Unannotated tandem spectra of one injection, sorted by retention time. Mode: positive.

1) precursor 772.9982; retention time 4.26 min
160.117 : 202
164.923 : 177
213.099 : 222
229.077 : 217
274.112 : 288
297.083 : 242
305.913 : 197
318.665 : 212
357.031 : 207
358.997 : 217
390.137 : 449
406.112 : 999
407.113 : 313
407.208 : 197
408.112 : 222
409.126 : 187
423.750 : 172
424.132 : 187
493.038 : 182
647.691 : 207
677.692 : 182
706.737 : 182

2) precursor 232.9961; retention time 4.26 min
108.046 : 295
131.085 : 257
131.973 : 250
132.032 : 386
146.022 : 999
146.062 : 272
150.131 : 401
150.961 : 340
157.994 : 310
160.006 : 242
160.077 : 333
168.973 : 288
169.074 : 250
177.979 : 257
188.072 : 363
189.106 : 379
191.100 : 409
194.958 : 272
206.058 : 288
209.889 : 318
223.961 : 348
229.065 : 280

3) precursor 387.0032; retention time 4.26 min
131.087 : 226
160.006 : 252
160.074 : 210
178.016 : 210
178.152 : 258
189.097 : 215
192.121 : 290
205.130 : 210
213.098 : 999
235.098 : 242
235.120 : 317
242.105 : 258
246.231 : 258
258.200 : 252
260.316 : 210
280.702 : 242
292.038 : 258
295.059 : 215
350.082 : 274
350.205 : 258
358.119 : 730
376.109 : 236

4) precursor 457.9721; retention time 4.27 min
103.073 : 435
136.969 : 290
160.072 : 137
180.035 : 282
193.056 : 418
207.027 : 85
213.102 : 666
236.881 : 248
260.932 : 307
275.128 : 299
281.904 : 265
291.029 : 427
306.066 : 205
315.069 : 324
317.937 : 444
336.136 : 359
358.104 : 273
365.905 : 410
390.141 : 999
391.146 : 666
424.099 : 393
455.207 : 162

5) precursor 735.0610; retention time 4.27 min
126.901 : 72
146.024 : 187
147.033 : 74
160.080 : 143
187.088 : 62
189.101 : 57
191.116 : 205
208.982 : 69
216.869 : 64
217.097 : 502
218.103 : 106
235.110 : 56
295.186 : 56
336.134 : 999
337.138 : 319
338.141 : 108
366.247 : 66
367.204 : 55
368.160 : 404
369.163 : 132
390.140 : 72
440.451 : 56

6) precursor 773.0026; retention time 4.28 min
156.947 : 162
158.171 : 185
193.040 : 220
273.111 : 162
307.174 : 144
336.125 : 135
390.142 : 580
406.115 : 999
407.114 : 373
408.105 : 171
411.258 : 207
424.136 : 149
512.062 : 180
545.518 : 225
548.031 : 144
552.803 : 166
564.053 : 166
615.018 : 180
698.933 : 166
701.355 : 175
762.944 : 194
771.478 : 166

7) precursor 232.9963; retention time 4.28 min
102.097 : 392
132.094 : 321
145.056 : 725
146.023 : 500
148.941 : 547
150.910 : 559
154.959 : 619
160.076 : 999
160.969 : 369
162.095 : 452
176.004 : 488
178.021 : 416
184.974 : 714
186.066 : 321
187.980 : 285
189.012 : 523
189.106 : 392
203.072 : 630
206.066 : 809
207.976 : 440
216.026 : 464
229.071 : 606

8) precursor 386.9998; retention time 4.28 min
123.165 : 112
146.024 : 107
146.063 : 110
160.069 : 120
178.909 : 153
180.112 : 143
188.064 : 107
191.111 : 140
196.096 : 115
200.026 : 118
206.049 : 120
207.030 : 118
213.098 : 999
217.100 : 186
229.072 : 135
231.105 : 301
239.002 : 118
278.001 : 107
300.023 : 123
300.941 : 123
339.748 : 110
376.092 : 112

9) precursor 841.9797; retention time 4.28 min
168.022 : 75
177.849 : 82
205.250 : 80
213.099 : 189
276.212 : 71
301.252 : 98
313.820 : 91
320.822 : 73
321.710 : 75
385.137 : 107
390.138 : 999
391.012 : 105
391.149 : 193
392.144 : 91
393.146 : 75
412.118 : 100
414.959 : 91
469.101 : 75
475.105 : 71
475.136 : 100
477.249 : 96
818.941 : 80

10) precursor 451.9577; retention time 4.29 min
136.076 : 430
146.053 : 430
160.001 : 999
186.017 : 340
187.993 : 410
229.059 : 410
247.075 : 430
299.090 : 440
316.845 : 380
321.089 : 569
326.076 : 380
330.083 : 509
348.108 : 340
368.105 : 340
376.091 : 649
376.144 : 400
390.150 : 500
392.080 : 390
395.118 : 430
406.106 : 649
407.123 : 380
424.119 : 420

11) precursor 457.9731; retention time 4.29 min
164.004 : 219
194.053 : 343
213.101 : 762
213.774 : 372
228.863 : 100
229.104 : 260
231.109 : 230
250.251 : 201
299.097 : 266
345.180 : 242
347.996 : 230
356.122 : 136
390.140 : 999
390.192 : 266
391.014 : 118
391.151 : 189
404.221 : 154
406.108 : 160
407.115 : 142
410.132 : 260
424.117 : 313
431.165 : 183

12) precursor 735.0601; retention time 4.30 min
146.026 : 106
160.074 : 39
174.091 : 56
178.054 : 41
189.103 : 46
191.118 : 169
217.096 : 326
218.097 : 84
235.105 : 85
255.219 : 28
263.100 : 29
296.802 : 32
333.169 : 27
336.134 : 999
337.137 : 198
338.140 : 28
368.160 : 500
369.163 : 141
370.169 : 33
370.204 : 28
390.139 : 91
407.111 : 35

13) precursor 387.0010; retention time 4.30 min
146.024 : 269
146.055 : 163
147.031 : 144
150.036 : 144
160.016 : 144
172.065 : 130
174.094 : 382
200.028 : 136
205.136 : 127
213.100 : 999
214.032 : 177
217.060 : 144
217.101 : 122
264.882 : 119
265.044 : 144
320.248 : 147
330.083 : 155
337.145 : 125
342.151 : 127
350.119 : 125
358.117 : 263
376.105 : 216

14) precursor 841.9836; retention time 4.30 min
115.096 : 73
156.952 : 63
303.272 : 77
337.078 : 80
355.956 : 62
358.111 : 65
368.169 : 77
379.707 : 65
390.141 : 999
391.146 : 472
392.140 : 73
393.698 : 73
393.801 : 67
406.102 : 120
406.114 : 73
412.127 : 65
473.187 : 95
476.127 : 75
491.087 : 110
608.053 : 69
638.510 : 78
815.323 : 73

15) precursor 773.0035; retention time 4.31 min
132.990 : 176
217.979 : 149
234.190 : 129
311.089 : 161
375.199 : 145
380.138 : 212
390.141 : 376
391.148 : 274
404.125 : 200
404.297 : 133
406.115 : 999
407.118 : 513
407.207 : 172
408.125 : 223
476.788 : 172
518.137 : 137
521.595 : 208
601.197 : 145
641.022 : 133
667.225 : 219
747.748 : 157
754.331 : 145

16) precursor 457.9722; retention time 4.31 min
145.908 : 423
146.108 : 162
163.036 : 378
178.849 : 45
202.873 : 117
213.099 : 387
227.057 : 279
229.044 : 387
230.758 : 117
245.907 : 369
285.803 : 414
297.876 : 315
336.133 : 477
360.915 : 207
390.142 : 999
391.132 : 342
394.164 : 126
424.097 : 387
456.221 : 306

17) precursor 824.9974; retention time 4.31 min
107.967 : 162
176.064 : 154
213.087 : 142
213.108 : 166
332.704 : 158
333.013 : 150
378.146 : 162
384.984 : 146
390.143 : 999
407.995 : 138
410.152 : 214
412.130 : 138
414.947 : 154
455.225 : 611
456.169 : 150
456.223 : 299
465.096 : 166
471.829 : 150
520.160 : 194
584.022 : 150
627.763 : 190
751.988 : 142

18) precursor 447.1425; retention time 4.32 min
105.069 : 593
135.965 : 796
146.021 : 914
155.083 : 627
174.082 : 711
175.010 : 525
204.040 : 796
217.097 : 830
226.152 : 660
233.028 : 525
256.920 : 863
263.101 : 610
264.928 : 694
270.149 : 762
295.196 : 813
299.731 : 627
327.076 : 491
334.883 : 542
339.165 : 610
348.045 : 559
390.983 : 610
434.752 : 999

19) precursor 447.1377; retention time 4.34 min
138.975 : 632
150.949 : 979
177.144 : 754
194.047 : 958
203.060 : 938
205.090 : 734
250.088 : 632
276.778 : 632
282.208 : 652
284.922 : 775
291.950 : 877
302.057 : 673
319.074 : 754
329.897 : 938
376.036 : 815
381.369 : 999
381.929 : 775
386.877 : 999
390.129 : 652
404.125 : 673
426.475 : 775
437.162 : 734

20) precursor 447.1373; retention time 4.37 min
102.063 : 859
115.040 : 820
193.048 : 999
205.980 : 440
217.095 : 240
218.223 : 320
222.142 : 560
231.881 : 999
240.154 : 440
244.909 : 620
247.097 : 500
260.004 : 859
262.210 : 220
297.924 : 760
300.127 : 879
308.973 : 700
324.776 : 400
329.192 : 240
363.438 : 820
390.306 : 999
433.491 : 799
444.277 : 680

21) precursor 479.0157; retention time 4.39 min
134.058 : 369
146.060 : 999
147.067 : 149
148.071 : 151
158.061 : 250
160.076 : 437
162.055 : 446
172.081 : 153
173.071 : 147
174.079 : 302
175.087 : 292
177.050 : 140
186.054 : 597
187.086 : 313
189.093 : 155
203.072 : 140
204.065 : 469
216.085 : 202
219.101 : 355
231.099 : 202
433.179 : 215
434.180 : 152

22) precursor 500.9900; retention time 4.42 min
141.107 : 346
162.050 : 366
186.053 : 396
189.045 : 356
197.064 : 326
199.132 : 406
204.037 : 356
215.997 : 346
223.913 : 396
230.009 : 326
233.046 : 386
245.941 : 356
260.027 : 366
288.106 : 435
292.899 : 445
299.095 : 801
309.071 : 356
404.101 : 336
431.130 : 356
433.010 : 346
451.150 : 999
499.282 : 356

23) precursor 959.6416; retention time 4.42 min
146.061 : 719
174.087 : 245
175.089 : 175
177.091 : 180
204.065 : 365
219.104 : 265
260.100 : 200
289.124 : 160
302.137 : 195
374.128 : 190
404.986 : 245
433.172 : 180
434.182 : 240
453.203 : 170
479.175 : 999
480.187 : 310
481.180 : 355
482.192 : 235
523.147 : 165
524.148 : 215
545.137 : 175
624.089 : 175

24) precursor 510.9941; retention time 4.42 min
108.048 : 481
110.060 : 345
146.062 : 454
148.041 : 409
162.058 : 726
163.062 : 500
175.078 : 481
190.052 : 736
208.060 : 699
217.086 : 500
219.109 : 618
220.100 : 363
231.091 : 445
231.145 : 409
259.101 : 463
276.126 : 999
277.162 : 363
367.070 : 400
406.870 : 354
449.161 : 372
455.212 : 463
481.166 : 372

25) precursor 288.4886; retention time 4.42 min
130.065 : 785
131.024 : 928
144.967 : 642
145.087 : 749
146.059 : 820
160.077 : 624
161.078 : 910
165.941 : 963
190.161 : 642
195.909 : 642
201.102 : 678
203.066 : 624
205.884 : 678
211.120 : 767
214.269 : 999
219.094 : 642
223.023 : 785
224.852 : 624
235.037 : 981
252.071 : 731
271.965 : 749
276.119 : 714

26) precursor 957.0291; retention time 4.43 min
122.098 : 206
146.061 : 447
147.065 : 301
173.916 : 261
175.089 : 231
176.096 : 196
204.066 : 537
205.065 : 246
239.085 : 226
243.069 : 246
244.091 : 211
259.084 : 231
276.120 : 226
320.886 : 226
348.884 : 231
374.120 : 196
433.177 : 256
435.192 : 251
479.180 : 999
480.190 : 447
481.139 : 226
556.140 : 211

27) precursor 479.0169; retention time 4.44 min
134.060 : 137
145.065 : 94
146.061 : 999
147.064 : 189
148.073 : 104
158.060 : 350
159.069 : 147
160.077 : 294
162.056 : 258
170.061 : 114
172.079 : 140
173.069 : 93
174.078 : 167
175.085 : 189
186.055 : 286
187.088 : 250
201.064 : 102
203.068 : 185
204.066 : 322
219.102 : 161
231.102 : 186
259.093 : 125

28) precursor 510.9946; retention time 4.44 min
111.064 : 367
121.069 : 285
133.013 : 285
136.035 : 329
143.088 : 278
145.107 : 285
146.066 : 386
148.040 : 272
161.058 : 316
162.056 : 999
163.059 : 600
164.038 : 285
190.045 : 664
203.060 : 285
208.060 : 285
228.171 : 360
231.051 : 291
231.095 : 285
276.122 : 967
277.123 : 297
302.064 : 291
302.141 : 455

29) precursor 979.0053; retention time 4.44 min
135.001 : 162
146.065 : 137
198.046 : 171
251.251 : 175
301.093 : 179
382.466 : 316
425.009 : 235
433.189 : 137
501.083 : 145
501.166 : 999
502.165 : 269
503.144 : 162
503.193 : 137
523.124 : 145
524.142 : 154
533.885 : 141
535.155 : 149
536.146 : 145
546.146 : 201
558.137 : 226
695.024 : 171
921.429 : 166

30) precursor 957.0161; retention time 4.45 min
146.065 : 310
160.078 : 310
172.076 : 400
173.077 : 331
174.082 : 317
175.087 : 586
181.893 : 393
186.055 : 296
189.111 : 420
217.086 : 372
219.097 : 448
247.066 : 310
276.103 : 365
386.114 : 351
433.163 : 840
461.184 : 296
479.182 : 999
480.186 : 469
517.653 : 420
523.159 : 310
634.238 : 289
688.470 : 296

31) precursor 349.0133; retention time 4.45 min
97.863 : 471
119.071 : 344
130.155 : 256
132.053 : 336
151.111 : 408
158.069 : 320
158.963 : 384
160.087 : 999
161.093 : 376
162.057 : 360
170.913 : 240
198.111 : 456
205.076 : 328
218.099 : 40
233.040 : 352
241.102 : 224
255.187 : 240
271.036 : 280
272.175 : 120
314.074 : 240
347.226 : 392

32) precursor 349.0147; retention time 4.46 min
119.055 : 135
119.078 : 126
132.058 : 92
133.075 : 112
160.087 : 999
161.089 : 129
162.060 : 77
176.985 : 83
191.004 : 141
203.012 : 100
238.053 : 132
241.102 : 123
249.068 : 121
261.006 : 86
296.271 : 14

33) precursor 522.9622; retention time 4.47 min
130.071 : 483
144.929 : 419
146.056 : 569
160.077 : 591
198.055 : 612
204.057 : 494
219.050 : 398
219.103 : 451
231.101 : 462
239.073 : 999
263.052 : 365
265.061 : 451
280.099 : 376
309.827 : 354
314.063 : 419
386.133 : 430
412.854 : 387
434.142 : 365
475.108 : 472
500.148 : 516
508.107 : 365
521.320 : 408

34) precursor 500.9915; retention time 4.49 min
131.891 : 277
146.057 : 999
157.054 : 277
160.081 : 304
175.085 : 521
189.067 : 304
197.072 : 527
203.104 : 429
204.068 : 516
213.030 : 559
226.021 : 277
231.021 : 326
231.045 : 451
231.127 : 299
232.044 : 288
261.047 : 293
291.158 : 483
299.088 : 934
317.095 : 418
433.174 : 353
449.130 : 288
450.144 : 282

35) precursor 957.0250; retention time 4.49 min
146.059 : 319
158.061 : 79
175.083 : 161
203.111 : 59
204.064 : 324
216.084 : 85
219.104 : 66
221.091 : 85
231.100 : 101
233.089 : 72
259.095 : 78
276.124 : 137
277.132 : 64
391.128 : 63
413.752 : 57
433.174 : 210
434.180 : 159
461.162 : 90
479.181 : 999
480.184 : 457
481.185 : 101
482.183 : 52

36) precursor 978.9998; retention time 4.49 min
146.062 : 48
155.031 : 55
194.042 : 48
256.024 : 47
299.084 : 149
303.775 : 56
339.084 : 50
416.834 : 56
429.118 : 51
431.124 : 47
463.737 : 54
479.180 : 98
493.142 : 58
497.148 : 49
501.163 : 999
502.167 : 319
502.327 : 59
503.063 : 51
503.163 : 77
536.133 : 52
786.682 : 59
966.845 : 48

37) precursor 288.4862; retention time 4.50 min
122.067 : 406
132.087 : 430
143.054 : 309
146.057 : 398
155.056 : 374
155.969 : 422
177.040 : 309
185.060 : 455
203.067 : 999
216.000 : 357
219.100 : 707
225.052 : 374
229.035 : 366
231.101 : 366
236.017 : 422
242.015 : 455
248.024 : 341
256.116 : 333
261.016 : 414
261.051 : 406
266.027 : 463
277.109 : 341

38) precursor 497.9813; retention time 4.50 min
146.059 : 999
150.192 : 231
160.082 : 310
161.055 : 289
162.055 : 247
174.081 : 305
175.088 : 620
187.093 : 562
190.100 : 337
201.063 : 237
204.072 : 321
213.037 : 268
216.095 : 237
261.058 : 247
266.215 : 231
288.042 : 258
299.082 : 836
303.103 : 237
323.050 : 231
432.162 : 273
434.174 : 263
453.139 : 231

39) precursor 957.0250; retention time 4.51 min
125.165 : 186
146.060 : 572
160.069 : 186
162.057 : 203
175.082 : 296
186.051 : 195
204.066 : 487
215.082 : 203
259.090 : 190
336.012 : 190
405.166 : 199
408.200 : 195
433.174 : 999
434.173 : 220
479.173 : 838
480.184 : 495
489.888 : 207
501.167 : 203
559.402 : 195
776.161 : 203
787.491 : 220
830.074 : 203

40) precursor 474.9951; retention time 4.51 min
146.060 : 454
147.071 : 62
148.074 : 66
158.058 : 67
159.070 : 136
160.076 : 123
162.056 : 156
172.074 : 55
173.071 : 105
174.078 : 58
175.088 : 155
186.057 : 127
187.084 : 56
203.067 : 146
204.065 : 186
215.083 : 65
216.087 : 60
219.095 : 125
231.100 : 76
249.074 : 999
250.076 : 98
433.172 : 66

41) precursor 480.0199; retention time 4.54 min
131.049 : 361
134.069 : 415
146.058 : 999
147.122 : 377
158.059 : 492
159.064 : 515
160.077 : 853
162.053 : 891
163.054 : 353
172.091 : 361
173.064 : 377
173.090 : 500
175.070 : 361
186.055 : 599
187.067 : 423
190.062 : 438
201.080 : 361
204.065 : 807
219.106 : 400
250.085 : 469
251.088 : 430
254.176 : 476

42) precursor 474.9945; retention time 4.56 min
122.069 : 49
126.973 : 53
133.942 : 42
149.050 : 43
159.070 : 51
164.861 : 42
174.083 : 56
190.927 : 49
192.785 : 50
197.073 : 46
212.043 : 47
217.043 : 61
219.050 : 42
225.139 : 49
249.074 : 999
249.163 : 43
250.079 : 147
250.176 : 102
276.122 : 43
297.165 : 45
433.164 : 95
458.910 : 52

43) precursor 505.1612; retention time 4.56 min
145.018 : 413
182.070 : 413
192.943 : 693
194.997 : 639
217.037 : 479
227.093 : 599
239.067 : 745
249.075 : 679
275.273 : 466
277.066 : 612
279.089 : 999
280.139 : 546
281.135 : 453
294.099 : 546
313.213 : 453
345.095 : 426
365.109 : 453
426.812 : 626
447.294 : 666
448.840 : 426
466.927 : 572
477.101 : 479

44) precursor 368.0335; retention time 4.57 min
107.936 : 489
112.994 : 449
132.042 : 785
134.939 : 438
144.996 : 357
146.027 : 520
157.859 : 408
160.076 : 999
161.088 : 520
172.071 : 449
188.064 : 367
189.105 : 367
191.120 : 408
194.994 : 387
201.046 : 459
217.098 : 418
221.010 : 418
223.880 : 387
250.837 : 357
336.132 : 449
336.290 : 489
341.242 : 347

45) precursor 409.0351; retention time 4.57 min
107.062 : 999
107.965 : 422
121.102 : 477
135.056 : 988
136.058 : 444
136.895 : 400
137.060 : 389
145.063 : 455
146.024 : 400
176.895 : 522
191.059 : 488
219.068 : 988
223.092 : 411
225.922 : 411
240.025 : 433
260.071 : 455
266.085 : 422
274.125 : 455
341.113 : 455
341.238 : 455
350.842 : 599
352.918 : 677

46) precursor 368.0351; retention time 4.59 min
109.058 : 438
134.057 : 510
145.061 : 316
146.019 : 275
146.057 : 500
155.068 : 581
158.061 : 285
160.069 : 999
161.081 : 326
162.973 : 408
169.939 : 510
172.071 : 897
174.092 : 357
189.095 : 398
191.114 : 540
209.025 : 306
217.098 : 520
218.102 : 377
226.054 : 326
257.031 : 387
307.977 : 489
336.129 : 275

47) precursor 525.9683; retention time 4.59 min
137.035 : 299
159.081 : 283
160.092 : 433
204.077 : 409
219.013 : 291
221.019 : 220
232.026 : 362
232.985 : 197
250.170 : 197
261.039 : 299
263.076 : 440
269.868 : 338
270.012 : 212
300.089 : 236
319.020 : 228
330.950 : 315
342.902 : 330
353.090 : 291
367.075 : 999
369.060 : 464
384.048 : 346
391.156 : 252

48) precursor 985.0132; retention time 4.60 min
143.073 : 75
160.094 : 133
182.068 : 201
263.711 : 86
305.112 : 99
328.305 : 82
345.088 : 999
347.069 : 116
367.082 : 86
445.890 : 82
476.466 : 79
484.056 : 84
504.165 : 519
505.170 : 236
506.130 : 82
506.164 : 96
584.061 : 75
584.119 : 86
696.609 : 101
810.931 : 79
843.177 : 77
966.121 : 105

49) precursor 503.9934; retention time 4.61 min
142.062 : 214
159.081 : 141
160.088 : 999
163.795 : 158
179.136 : 183
182.064 : 200
190.021 : 141
191.024 : 138
198.024 : 144
201.040 : 259
208.025 : 163
240.056 : 155
241.106 : 273
248.053 : 146
292.073 : 160
317.067 : 194
318.058 : 152
336.082 : 217
345.090 : 974
346.085 : 377
363.112 : 220
433.035 : 172

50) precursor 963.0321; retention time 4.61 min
139.857 : 41
158.031 : 39
160.087 : 643
161.025 : 48
161.092 : 201
203.765 : 38
241.105 : 122
242.111 : 71
289.111 : 725
290.118 : 211
291.110 : 61
317.104 : 69
318.112 : 51
335.120 : 44
351.697 : 43
407.461 : 38
482.184 : 999
483.185 : 288
484.181 : 102
485.180 : 57
500.015 : 39
898.383 : 39

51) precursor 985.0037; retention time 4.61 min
160.085 : 139
182.070 : 88
198.111 : 52
200.073 : 83
344.213 : 49
344.752 : 49
345.089 : 999
346.097 : 118
347.087 : 73
347.111 : 68
366.115 : 49
367.071 : 79
412.054 : 50
438.024 : 50
482.186 : 111
483.201 : 84
504.167 : 438
505.173 : 125
506.172 : 52
538.145 : 55
683.144 : 55
889.262 : 49

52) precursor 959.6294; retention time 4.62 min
149.824 : 46
154.850 : 45
158.028 : 42
160.088 : 946
235.887 : 47
241.108 : 385
275.104 : 81
277.102 : 62
285.726 : 45
285.884 : 47
289.110 : 704
290.112 : 196
292.117 : 44
317.107 : 101
367.066 : 106
482.184 : 999
482.252 : 66
483.186 : 384
484.173 : 73
512.987 : 51
650.024 : 43
654.069 : 44

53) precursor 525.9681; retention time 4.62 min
203.018 : 242
209.046 : 310
220.038 : 388
234.980 : 398
251.172 : 378
281.209 : 330
289.117 : 456
293.724 : 388
297.145 : 369
297.853 : 388
315.091 : 320
317.065 : 388
321.097 : 427
323.079 : 291
365.216 : 281
367.073 : 999
368.065 : 301
369.030 : 301
369.072 : 291
513.622 : 524
518.986 : 359
523.275 : 437

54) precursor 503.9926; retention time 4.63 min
119.071 : 113
158.032 : 105
159.080 : 145
160.086 : 999
161.093 : 109
172.084 : 171
182.071 : 272
185.055 : 109
198.030 : 105
201.034 : 276
219.042 : 214
230.100 : 115
241.108 : 195
242.109 : 101
245.034 : 145
290.120 : 149
309.089 : 103
335.072 : 161
345.088 : 635
346.099 : 123
347.095 : 111
381.067 : 105

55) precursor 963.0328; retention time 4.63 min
158.030 : 66
160.087 : 910
161.085 : 115
174.142 : 56
204.083 : 57
241.109 : 163
246.116 : 61
252.312 : 58
271.181 : 74
275.100 : 70
277.117 : 67
289.112 : 801
290.115 : 104
291.112 : 78
303.159 : 57
317.110 : 166
335.115 : 91
374.309 : 63
482.185 : 999
483.187 : 314
484.185 : 122
716.107 : 56

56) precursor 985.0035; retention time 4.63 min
142.067 : 147
146.966 : 71
160.084 : 119
182.072 : 98
198.016 : 78
338.931 : 65
345.087 : 999
346.091 : 142
348.101 : 119
367.060 : 87
368.086 : 74
369.068 : 65
389.062 : 65
482.179 : 106
504.169 : 502
505.174 : 192
639.160 : 65
666.045 : 81
686.139 : 78
764.452 : 68
843.236 : 70
865.212 : 93

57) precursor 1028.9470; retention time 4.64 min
160.102 : 197
320.056 : 212
324.917 : 182
367.069 : 923
368.082 : 187
407.060 : 207
451.058 : 217
507.731 : 182
546.128 : 232
557.080 : 212
576.917 : 192
600.555 : 197
610.939 : 172
628.607 : 222
645.976 : 172
691.257 : 202
706.140 : 217
711.147 : 999
712.157 : 172
788.867 : 202
870.239 : 252
924.091 : 262

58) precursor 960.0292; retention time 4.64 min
160.086 : 558
161.092 : 224
219.024 : 127
241.108 : 295
265.226 : 166
271.207 : 130
289.109 : 574
315.996 : 144
335.109 : 177
367.071 : 119
390.137 : 130
415.800 : 127
481.861 : 127
482.075 : 155
482.185 : 999
483.192 : 281
486.007 : 113
527.161 : 113
595.838 : 113
611.116 : 121
710.934 : 116
846.962 : 132

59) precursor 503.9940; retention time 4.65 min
128.880 : 317
131.028 : 262
142.068 : 524
146.053 : 251
160.088 : 595
201.035 : 360
208.031 : 349
231.215 : 235
232.030 : 218
241.112 : 420
249.032 : 328
260.946 : 246
274.060 : 229
280.086 : 246
289.117 : 229
290.110 : 268
313.151 : 218
314.889 : 257
340.725 : 235
345.091 : 999
368.040 : 295
385.106 : 251

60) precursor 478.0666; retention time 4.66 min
119.061 : 23
130.032 : 16
133.078 : 13
156.082 : 13
158.025 : 32
158.072 : 20
159.081 : 62
160.088 : 999
198.102 : 80
229.095 : 29
241.109 : 210
275.097 : 11
289.111 : 171
335.114 : 21

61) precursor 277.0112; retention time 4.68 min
110.886 : 63
120.092 : 60
129.062 : 65
130.071 : 54
131.095 : 54
132.056 : 69
132.094 : 68
135.961 : 59
137.062 : 59
141.072 : 54
144.061 : 62
148.063 : 70
175.071 : 106
177.055 : 74
187.078 : 62
190.066 : 174
201.088 : 78
203.069 : 999
203.106 : 69
204.073 : 141
218.095 : 99
235.061 : 155

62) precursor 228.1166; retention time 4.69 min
95.089 : 999
104.961 : 500
105.073 : 601
113.969 : 306
118.971 : 601
120.954 : 683
121.104 : 550
129.076 : 500
133.002 : 530
133.064 : 357
138.959 : 449
143.951 : 601
151.038 : 744
159.079 : 387
161.111 : 408
162.070 : 347
166.915 : 428
171.982 : 530
190.941 : 357
193.990 : 326
197.107 : 377
219.065 : 316

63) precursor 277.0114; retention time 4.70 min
100.990 : 36
115.054 : 51
131.051 : 51
138.095 : 35
141.068 : 41
143.086 : 36
144.058 : 110
147.077 : 57
159.077 : 51
174.070 : 46
175.075 : 70
176.048 : 90
189.061 : 37
190.065 : 68
191.065 : 40
201.090 : 51
203.070 : 999
204.073 : 188
217.085 : 61
218.089 : 82
219.102 : 45
235.062 : 76

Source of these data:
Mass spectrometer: maXis
This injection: material: natural product library compound MLS001146603; run type: standard; method: Bruker maXis qTOF, positive ESI, C18 reversed phase LC-MS/MS
Project: NIH Natural Products Library
Repository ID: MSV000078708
